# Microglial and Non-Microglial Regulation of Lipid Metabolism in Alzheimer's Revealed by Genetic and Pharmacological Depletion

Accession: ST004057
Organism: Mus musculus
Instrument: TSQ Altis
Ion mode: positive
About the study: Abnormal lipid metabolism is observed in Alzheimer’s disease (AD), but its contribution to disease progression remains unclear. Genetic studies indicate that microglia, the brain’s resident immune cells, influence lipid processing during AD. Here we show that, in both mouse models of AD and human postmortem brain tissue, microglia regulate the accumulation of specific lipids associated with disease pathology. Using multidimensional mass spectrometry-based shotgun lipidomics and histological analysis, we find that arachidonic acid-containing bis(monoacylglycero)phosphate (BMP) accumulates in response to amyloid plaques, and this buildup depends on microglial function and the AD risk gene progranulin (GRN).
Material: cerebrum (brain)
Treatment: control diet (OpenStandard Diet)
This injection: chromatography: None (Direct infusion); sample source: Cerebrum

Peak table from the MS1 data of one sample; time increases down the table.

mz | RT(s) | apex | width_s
572.8 | 597 | 1.7e5 | 9
990.5 | 597 | 1.7e5 | 146
661.2 | 597 | 1.6e5 | 157
587.9 | 597 | 1.6e5 | 129
627.3 | 597 | 1.5e5 | 143
981.7 | 597 | 1.4e5 | 127
575.7 | 597 | 1.4e5 | 137
686.1 | 597 | 1.3e5 | 135
949.6 | 597 | 1.3e5 | 139
582.3 | 597 | 1.3e5 | 130
620.0 | 597 | 1.3e5 | 129
514.3 | 597 | 1.3e5 | 135
569.3 | 599 | 2.2e5 | 129
857.6 | 599 | 2.2e5 | 137
891.4 | 599 | 2.0e5 | 149
895.0 | 599 | 1.8e5 | 136
919.5 | 599 | 1.8e5 | 130
558.9 | 599 | 1.7e5 | 132
495.0 | 599 | 1.7e5 | 13
614.2 | 599 | 1.6e5 | 128
872.9 | 599 | 1.6e5 | 134
385.0 | 599 | 1.5e5 | 9
917.5 | 599 | 1.4e5 | 136
995.5 | 599 | 1.4e5 | 137
964.5 | 599 | 1.2e5 | 135
567.4 | 600 | 2.2e5 | 145
597.8 | 600 | 1.9e5 | 129
618.4 | 600 | 1.6e5 | 124
660.5 | 600 | 1.6e5 | 136
638.5 | 600 | 1.6e5 | 132
956.5 | 600 | 1.6e5 | 140
941.9 | 600 | 1.5e5 | 128
576.7 | 600 | 1.5e5 | 135
619.6 | 600 | 1.5e5 | 146
932.2 | 600 | 1.5e5 | 133
904.6 | 600 | 1.5e5 | 144
946.0 | 600 | 1.4e5 | 130
626.7 | 600 | 1.4e5 | 134
518.3 | 600 | 1.3e5 | 140
947.7 | 600 | 1.3e5 | 133
909.9 | 600 | 1.3e5 | 152
641.7 | 600 | 1.2e5 | 131
923.1 | 600 | 1.2e5 | 125
702.2 | 600 | 1.2e5 | 131
691.6 | 601 | 2.1e5 | 124
897.9 | 601 | 2.1e5 | 127
898.8 | 601 | 2.0e5 | 129
655.5 | 601 | 2.0e5 | 125
905.3 | 601 | 1.7e5 | 126
665.8 | 601 | 1.6e5 | 125
921.2 | 601 | 1.5e5 | 130
959.1 | 601 | 1.5e5 | 130
978.4 | 601 | 1.4e5 | 135
961.6 | 601 | 1.3e5 | 138
916.7 | 723 | 1.3e5 | 131
625.0 | 724 | 1.4e5 | 4
572.5 | 724 | 1.3e5 | 9
888.2 | 724 | 1.3e5 | 133
973.0 | 724 | 1.1e5 | 10
639.0 | 724 | 1.0e5 | 23
688.9 | 725 | 2.1e5 | 19
845.9 | 725 | 1.4e5 | 13
602.0 | 725 | 1.1e5 | 6
966.0 | 725 | 9.6e4 | 9
553.5 | 726 | 1.6e5 | 10
532.0 | 726 | 1.2e5 | 7
676.9 | 726 | 1.2e5 | 16
720.2 | 726 | 1.0e5 | 7
960.8 | 726 | 9.2e4 | 13
709.2 | 727 | 1.6e5 | 14
868.1 | 727 | 1.5e5 | 17
930.1 | 727 | 1.3e5 | 7
903.8 | 727 | 9.7e4 | 6
512.5 | 727 | 7.2e4 | 13
729.9 | 728 | 1.4e5 | 6
621.5 | 728 | 1.4e5 | 11
669.9 | 728 | 1.4e5 | 12
638.2 | 728 | 1.2e5 | 8
982.5 | 728 | 1.2e5 | 152
891.0 | 728 | 1.2e5 | 8
662.0 | 728 | 1.2e5 | 10
971.6 | 728 | 1.1e5 | 16
727.4 | 729 | 1.6e5 | 138
651.4 | 729 | 1.3e5 | 4
872.2 | 729 | 1.2e5 | 10
573.3 | 729 | 1.2e5 | 43
577.4 | 729 | 1.0e5 | 7
903.2 | 729 | 9.9e4 | 8
558.4 | 730 | 1.2e5 | 7
857.8 | 730 | 1.1e5 | 10
910.8 | 730 | 1.1e5 | 9
583.2 | 730 | 1.0e5 | 9
620.2 | 730 | 9.5e4 | 11
968.3 | 730 | 9.3e4 | 29
900.3 | 730 | 8.0e4 | 7
917.5 | 731 | 1.1e5 | 31
921.6 | 731 | 1.1e5 | 40
972.4 | 731 | 1.0e5 | 14
943.3 | 731 | 1.0e5 | 10
665.3 | 731 | 1.0e5 | 13
